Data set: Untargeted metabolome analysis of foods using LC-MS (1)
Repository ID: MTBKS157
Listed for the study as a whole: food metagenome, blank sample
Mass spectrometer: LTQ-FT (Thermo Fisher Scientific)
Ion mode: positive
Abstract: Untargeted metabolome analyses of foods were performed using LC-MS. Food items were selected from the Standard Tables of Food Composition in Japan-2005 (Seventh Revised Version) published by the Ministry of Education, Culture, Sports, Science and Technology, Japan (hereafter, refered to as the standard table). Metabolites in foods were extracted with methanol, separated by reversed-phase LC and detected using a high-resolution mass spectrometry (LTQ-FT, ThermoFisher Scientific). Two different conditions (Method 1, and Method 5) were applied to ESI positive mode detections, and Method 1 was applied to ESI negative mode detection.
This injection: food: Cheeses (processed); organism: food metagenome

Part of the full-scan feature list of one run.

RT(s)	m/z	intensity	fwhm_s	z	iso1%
2902	520.712	4.2e5	115	-	-
2902	1104.824	4.2e5	26	-	-
2902	889.627	3.9e5	8	1	78
2902	965.349	3.9e5	17	-	-
2902	1173.127	3.8e5	11	-	-
2902	751.768	3.7e5	59	-	-
2902	671.961	3.6e5	68	-	-
2902	539.596	3.3e5	22	-	-
2902	1012.037	2.9e5	9	-	-
2902	1118.865	2.5e5	37	-	-
2904	964.820	1.1e6	118	-	-
2904	962.240	1.0e6	115	-	-
2904	826.585	9.9e5	15	-	-
2904	1284.577	8.9e5	20	-	-
2904	1207.414	8.2e5	14	-	-
2904	959.674	8.2e5	123	-	-
2904	560.320	7.9e5	123	-	-
2904	552.412	7.0e5	11	-	-
2904	826.729	6.8e5	9	-	-
2904	1156.455	6.6e5	18	-	-
2904	1051.421	6.0e5	17	-	-
2904	394.584	5.6e5	12	-	-
2904	673.218	5.6e5	120	-	-
2904	424.936	5.4e5	11	-	-
2904	483.719	4.1e5	126	-	-
2904	1207.917	3.7e5	9	-	-
2904	562.509	3.0e5	47	-	-
2904	962.682	2.9e5	21	-	-
2904	480.169	2.5e5	34	-	-
2906	1051.202	1.1e6	11	2	85
2906	614.737	1.1e6	120	-	-
2906	562.949	1.1e6	125	-	-
2906	750.201	1.1e6	120	-	-
2906	1360.966	1.0e6	11	-	-
2906	562.070	9.6e5	115	-	-
2906	519.209	9.5e5	118	1	27
2906	612.644	8.9e5	162	-	-
2906	967.414	8.9e5	126	-	-
2906	516.972	8.9e5	117	-	-
2906	890.480	8.8e5	15	-	-
2906	826.514	8.7e5	17	-	-
2906	1124.107	8.7e5	47	-	-
2906	748.640	8.6e5	103	-	-
2906	1120.606	8.5e5	117	-	-
2906	889.707	8.2e5	9	-	-
2906	1361.138	7.8e5	9	-	-
2906	561.194	7.6e5	34	-	-
2906	1360.733	7.0e5	9	-	-
2906	563.831	6.5e5	93	-	-
2906	771.414	6.5e5	12	-	-
2906	610.565	6.4e5	117	-	-
2906	1125.866	6.2e5	120	-	-
2906	481.132	6.1e5	121	-	-
2906	1381.000	5.8e5	11	-	-
2906	518.461	5.7e5	106	-	-
2906	847.062	5.7e5	112	-	-
2906	1207.038	5.3e5	18	-	-
2906	613.689	5.3e5	117	-	-
2906	1073.253	5.2e5	12	-	-
2906	518.835	5.2e5	123	-	-
2906	424.946	4.6e5	9	-	-
2906	845.072	4.6e5	118	-	-
2906	1360.905	4.5e5	12	-	-
2906	1129.400	4.4e5	39	-	-
2906	1361.086	4.3e5	11	-	-
2906	479.849	4.2e5	124	-	-
2906	559.449	3.9e5	120	-	-
2906	966.115	3.9e5	124	-	-
2906	841.122	3.9e5	61	-	-
2906	674.480	3.7e5	120	-	-
2906	480.490	3.6e5	74	-	-
2906	516.230	3.4e5	45	-	-
2906	564.717	3.4e5	50	-	-
2906	560.756	3.3e5	102	-	-
2906	519.584	3.2e5	65	2	81
2906	359.737	3.1e5	11	-	-
2906	517.343	3.0e5	45	-	-
2906	771.745	2.9e5	14	-	-
2906	750.983	2.8e5	12	-	-
2906	559.884	2.7e5	27	-	-
2906	520.336	2.6e5	58	-	-
2906	963.529	2.6e5	14	-	-
2907	889.786	1.1e6	14	-	-
2907	675.747	6.1e5	40	-	-
2907	394.598	5.6e5	23	-	-
2907	1286.246	5.5e5	17	-	-
2907	1361.022	5.5e5	11	-	-
2907	424.954	5.4e5	50	-	-
2907	771.475	5.0e5	9	-	-
2907	1052.150	4.9e5	21	3	143
2907	1073.479	4.5e5	18	-	-
2907	615.789	4.4e5	115	-	-
2907	1348.912	4.0e5	45	-	-
2907	483.070	3.9e5	131	-	-
2907	745.538	3.1e5	14	-	-
2907	561.631	3.0e5	51	-	-
2907	539.607	2.4e5	15	-	-
2909	771.547	8.2e5	11	-	-
2909	890.552	3.6e5	17	-	-
2909	1247.922	2.5e5	11	-	-
2909	448.258	2.4e5	32	-	-
2910	889.864	1.1e6	23	-	-
2910	826.444	8.3e5	18	-	-
2910	826.730	7.3e5	9	-	-
2910	1445.028	6.5e5	22	-	-
2910	1073.031	5.4e5	20	-	-
2910	1072.919	4.5e5	18	-	-
2910	1157.262	4.1e5	17	-	-
2910	1051.328	3.5e5	9	-	-
2912	515.327	6.3e5	12	2	50
2912	1247.572	4.3e5	11	-	-
2912	1052.565	4.1e5	24	-	-
2912	862.805	3.5e5	11	3	78
2912	1133.785	3.3e5	11	-	-
2912	1247.269	3.2e5	14	-	-
2912	1385.609	3.0e5	9	-	-
2912	1323.226	2.8e5	12	-	-
2912	1322.978	2.7e5	9	-	-
2913	613.811	8.8e5	26	-	-
2913	963.684	4.9e5	21	-	-
2913	1039.640	4.8e5	11	-	-
2913	964.225	4.7e5	9	-	-
2913	890.636	4.4e5	12	-	-
2913	1385.725	4.2e5	9	-	-
2913	1133.881	4.2e5	11	-	-
2915	1063.365	1.0e6	15	-	-
2915	957.127	7.5e5	17	-	-
2915	1063.254	6.6e5	14	3	187
2915	789.181	6.0e5	23	-	-
2915	552.432	5.3e5	23	-	-
2915	1134.150	4.8e5	9	-	-
2915	1286.358	4.1e5	31	-	-
2915	1133.970	3.5e5	6	-	-
2915	920.703	3.3e5	18	-	-
2915	1052.660	3.0e5	12	-	-
2915	966.032	2.6e5	12	-	-
2916	1196.287	1.3e6	15	-	-
2916	957.428	7.7e5	14	-	-
2916	1367.041	7.0e5	14	-	-
2916	1366.901	5.7e5	15	-	-
2916	1385.634	5.4e5	6	-	-
2916	1247.168	4.9e5	11	-	-
2916	1063.141	4.8e5	14	3	245
2916	957.029	4.7e5	17	2	141
2916	1247.070	3.7e5	9	-	-
2916	1184.150	3.5e5	11	-	-
2916	909.998	2.8e5	14	-	-
2916	453.222	2.5e5	8	-	-
2918	957.229	9.4e5	12	-	-
2918	1447.159	5.3e5	14	-	-
2918	1052.931	5.0e5	23	-	-
2918	1367.329	4.9e5	17	-	-
2918	1247.369	4.8e5	12	-	-
2918	1366.756	4.5e5	17	-	-
2918	1157.824	4.3e5	20	-	-
2918	1336.458	3.1e5	14	-	-
2918	1184.271	2.9e5	9	-	-
2919	1063.698	1.4e6	12	-	-
2919	1196.411	1.4e6	15	-	-
2919	1196.161	1.2e6	15	2	98
2919	1196.037	1.0e6	12	2	151
2919	957.328	9.1e5	11	-	-
2919	1212.662	8.7e5	12	-	-
2919	1196.786	8.5e5	14	-	-
2919	1068.280	7.8e5	11	-	-
2919	1367.185	6.0e5	17	-	-
2919	1447.024	5.3e5	9	-	-
2919	1195.909	5.2e5	11	1	74
2919	1211.658	5.1e5	12	-	-
2919	1446.909	4.5e5	9	2	100
2919	1064.033	4.4e5	14	-	-
2919	1286.798	4.0e5	15	-	-
2919	1157.927	4.0e5	12	-	-
2919	1131.081	3.9e5	25	-	-
2919	1294.362	3.6e5	18	-	-
2919	1052.748	3.5e5	15	-	-
2919	1294.699	3.2e5	17	-	-
2919	1158.028	2.9e5	12	-	-
2919	1367.616	2.4e5	15	-	-
2921	909.247	8.8e5	11	2	59
2921	1293.469	8.0e5	17	-	-
2921	613.830	7.4e5	14	-	-
2921	789.201	5.7e5	15	-	-
2921	971.022	5.6e5	14	-	-
2921	889.482	4.9e5	17	2	124
2921	552.447	4.8e5	9	-	-
2921	1286.583	4.8e5	14	-	-
2921	1447.536	4.5e5	9	-	-
2921	1197.037	3.2e5	12	-	-
2921	1336.199	2.9e5	12	-	-
2921	1295.033	2.7e5	6	-	-
2921	970.388	2.6e5	12	-	-
2921	971.523	2.5e5	25	-	-
2922	1212.328	1.0e6	14	-	-
2922	889.650	8.1e5	18	-	-
2922	1069.183	7.9e5	8	-	-
2922	1066.980	7.4e5	15	-	-
2922	890.068	6.4e5	15	-	-
2922	890.149	4.1e5	14	-	-
2922	957.627	3.9e5	11	-	-
2922	1188.090	3.5e5	20	-	-
2924	970.983	1.4e6	9	-	-
2924	1211.994	1.1e6	15	1	41
2924	1185.421	9.6e5	15	-	-
2924	889.734	8.8e5	17	-	-
2924	971.074	8.6e5	15	-	-
2924	1069.281	6.7e5	8	-	-
2924	1187.754	6.5e5	9	-	-
2924	1186.979	4.9e5	11	-	-
2924	1424.722	4.0e5	9	-	-
2924	1286.696	3.8e5	20	-	-
2924	1067.823	3.7e5	12	-	-
2924	1130.833	3.5e5	12	-	-
2924	1473.946	3.3e5	17	-	-
2924	611.603	3.2e5	38	-	-
2924	1185.576	3.1e5	11	3	233
2924	1425.122	3.1e5	16	-	-
2924	1077.555	2.6e5	14	3	127
2925	1333.468	7.1e5	15	-	-
2925	1067.322	7.0e5	15	-	-
2925	1293.069	5.3e5	22	-	-
2925	1292.869	5.2e5	18	1	81
2925	970.071	4.3e5	17	2	65
2925	970.664	2.9e5	12	-	-
2925	597.350	2.8e5	14	-	-
2925	641.862	2.8e5	17	-	-
2927	970.163	1.1e6	17	1	54
2927	1186.017	7.9e5	15	-	-
2927	1292.667	4.3e5	9	-	-
2927	921.343	4.2e5	14	-	-
2927	394.601	3.9e5	24	-	-
2927	1425.320	3.5e5	8	-	-
2927	460.366	3.1e5	9	-	-
2927	1227.961	2.4e5	14	3	129
2928	665.723	9.2e5	17	3	65
2928	889.818	9.1e5	18	-	-
2928	1293.270	7.0e5	22	-	-
2928	889.566	6.1e5	18	3	151
2928	1355.719	5.3e5	14	-	-
2928	1473.146	5.0e5	20	-	-
2928	1069.482	4.2e5	22	-	-
2928	1424.924	4.0e5	14	-	-
2928	1187.978	4.0e5	22	-	-
2928	1186.356	3.7e5	11	2	129
2928	1093.868	3.4e5	9	-	-
2928	1188.311	2.6e5	12	-	-
2930	985.351	6.6e5	16	-	-
2930	1083.483	6.3e5	19	2	158
2930	1069.081	5.3e5	18	-	-
2930	1473.748	4.8e5	9	-	-
2930	985.443	4.6e5	18	-	-
2930	1473.347	4.4e5	23	-	-
2930	985.534	4.3e5	16	-	-
2930	678.338	3.8e5	14	2	77
2930	1052.821	3.7e5	9	-	-
2930	921.217	2.7e5	17	-	-
2930	921.092	2.3e5	16	-	-
2930	678.317	2.2e5	13	-	-
2931	1083.686	1.2e6	18	2	70
2931	1083.886	8.6e5	18	-	-
2931	690.552	6.4e5	5	-	-
2931	1203.759	6.2e5	18	3	190
2931	613.824	6.0e5	8	-	-
2931	985.260	5.9e5	13	-	-
2931	1473.550	4.2e5	11	-	-
2931	1052.535	3.9e5	16	-	-
2931	629.843	3.9e5	18	2	49
2931	394.607	3.8e5	26	-	-
2931	1052.676	3.7e5	17	-	-
2931	424.963	3.5e5	23	-	-
2931	628.304	3.4e5	16	2	69
2931	997.530	3.0e5	17	2	143
2931	871.136	2.3e5	11	3	107
2931	1052.246	2.3e5	10	-	-
2933	665.389	8.1e5	16	1	37
2933	1354.105	6.4e5	18	1	128
2933	985.170	5.5e5	13	-	-
2933	1293.669	4.9e5	20	-	-
2933	1356.723	4.5e5	14	1	53
2933	1204.760	3.8e5	16	-	-
2933	1269.940	2.9e5	8	-	-
2933	1227.783	2.8e5	9	-	-
2934	1354.858	1.4e6	11	-	-
2934	1234.882	1.1e6	10	-	-
2934	1203.873	1.1e6	15	3	130
2934	1083.584	1.0e6	22	2	73
2934	1080.647	9.6e5	13	2	66
2934	793.520	7.2e5	15	1	48
2934	961.022	4.3e5	11	-	-
2934	1203.647	3.8e5	13	3	276
2934	1472.947	3.7e5	16	-	-
2934	1084.287	3.2e5	22	-	-
2934	985.076	3.0e5	25	-	-
2934	1212.229	2.5e5	13	-	-
2934	903.488	2.4e5	11	-	-
2936	1083.786	1.1e6	20	-	-
2936	1235.024	1.0e6	13	-	-
2936	1353.983	6.3e5	8	2	261
2936	1080.397	6.3e5	6	2	131
2936	1234.739	5.7e5	14	-	-
2936	1440.196	5.0e5	8	3	151
2936	1440.364	4.9e5	13	3	152
2936	1235.456	4.0e5	13	-	-
2936	1081.276	2.9e5	11	-	-
2936	1083.384	2.7e5	15	1	81
2936	1080.270	2.2e5	7	-	-
2938	1235.167	8.7e5	13	-	-
2938	1080.772	8.7e5	11	-	-
2938	960.687	5.8e5	13	-	-
2938	1080.521	5.3e5	16	2	104
2938	960.574	5.2e5	13	3	109
2938	1234.597	2.8e5	13	1	76
2938	960.464	2.7e5	8	3	224
2938	1000.830	2.5e5	10	-	-
2938	394.595	2.5e5	19	-	-
2938	903.406	2.2e5	9	-	-
2939	1204.429	9.2e5	18	-	-
2939	1235.311	5.3e5	13	-	-
2939	1354.826	4.0e5	9	-	-
2939	985.624	3.8e5	20	-	-
2939	1138.858	3.3e5	20	2	116
2941	961.130	4.3e5	13	-	-
2943	1158.623	4.8e5	19	-	-
2943	735.919	3.9e5	7	2	102
2943	565.798	2.9e5	14	2	55
2943	1301.139	2.3e5	14	-	-
2945	1073.568	5.7e5	14	1	70
2945	1139.109	4.3e5	20	2	69
2945	965.602	3.4e5	12	-	-
2945	1447.648	3.2e5	19	2	99
2945	965.352	2.8e5	19	-	-
2945	1171.122	2.5e5	18	-	-
2945	1286.580	2.3e5	16	-	-
2946	1158.323	6.3e5	21	-	-
2946	1053.113	6.0e5	14	-	-
2946	614.838	5.3e5	14	2	71
2946	1053.204	5.1e5	19	-	-
2946	537.287	4.6e5	12	2	60
2946	1463.654	4.2e5	13	-	-
2946	1158.722	3.9e5	21	-	-
2946	1053.022	3.6e5	23	-	-
2946	1286.805	3.4e5	14	3	126
2946	965.437	3.2e5	18	-	-
2946	1463.529	3.0e5	14	-	-
2946	1052.838	2.5e5	18	-	-
2946	1228.673	2.5e5	13	1	79
2946	1464.152	2.3e5	17	-	-
2948	1158.423	7.0e5	19	-	-
2948	1053.294	5.9e5	13	-	-
2948	1158.223	5.8e5	17	-	-
2948	1053.566	4.3e5	12	-	-
2948	1287.248	2.9e5	18	-	-
2948	1464.028	2.6e5	18	-	-
2948	735.920	2.5e5	7	-	-
2948	1447.526	2.4e5	18	2	153
2950	1158.523	5.7e5	21	-	-
2950	1053.385	5.5e5	14	-	-
2950	896.819	4.2e5	16	3	151
2950	1203.604	4.0e5	23	1	58
2950	1053.478	4.0e5	16	-	-
2950	965.686	3.4e5	13	-	-
2950	1187.643	2.9e5	12	-	-
2950	1336.099	2.7e5	16	-	-
2950	1286.690	2.7e5	18	3	218
2950	1204.076	2.6e5	11	-	-
2950	1158.823	2.5e5	19	-	-
2950	1345.228	2.4e5	14	2	84
2950	1158.023	2.3e5	18	-	-
2952	1284.913	2.3e5	7	-	-
2952	965.269	2.3e5	19	-	-
2952	1171.224	2.2e5	16	-	-
2954	1282.905	8.1e5	16	-	-
2954	962.515	2.3e5	14	-	-
2954	1285.242	2.2e5	25	-	-
2955	959.524	8.7e5	12	2	61
2955	1050.199	6.9e5	20	-	-
2955	1155.519	5.3e5	19	-	-
2955	1203.855	5.2e5	14	2	75
2955	1250.021	4.2e5	18	-	-
2955	959.022	3.7e5	16	-	-
2955	1250.356	3.3e5	18	-	-
2955	1278.361	3.2e5	14	3	214
2955	938.267	3.2e5	14	-	-
2955	937.265	2.8e5	14	-	-
2955	1335.848	2.8e5	12	-	-
2955	1335.975	2.6e5	18	-	-
2955	1104.236	2.4e5	21	3	176
2957	1154.717	1.1e6	16	2	149
2957	1443.140	1.1e6	14	2	143
2957	1283.353	1.0e6	16	-	-
2957	1050.017	8.2e5	10	-	-
2957	959.274	8.2e5	12	2	65
2957	1049.926	8.2e5	16	-	-
2957	1443.008	8.0e5	10	2	192
2957	937.766	7.5e5	16	-	-
2957	1050.108	6.4e5	18	-	-
2957	1154.619	6.2e5	12	1	39
2957	937.515	5.8e5	14	2	80
2957	1021.050	5.8e5	16	-	-
2957	1050.291	5.1e5	18	-	-
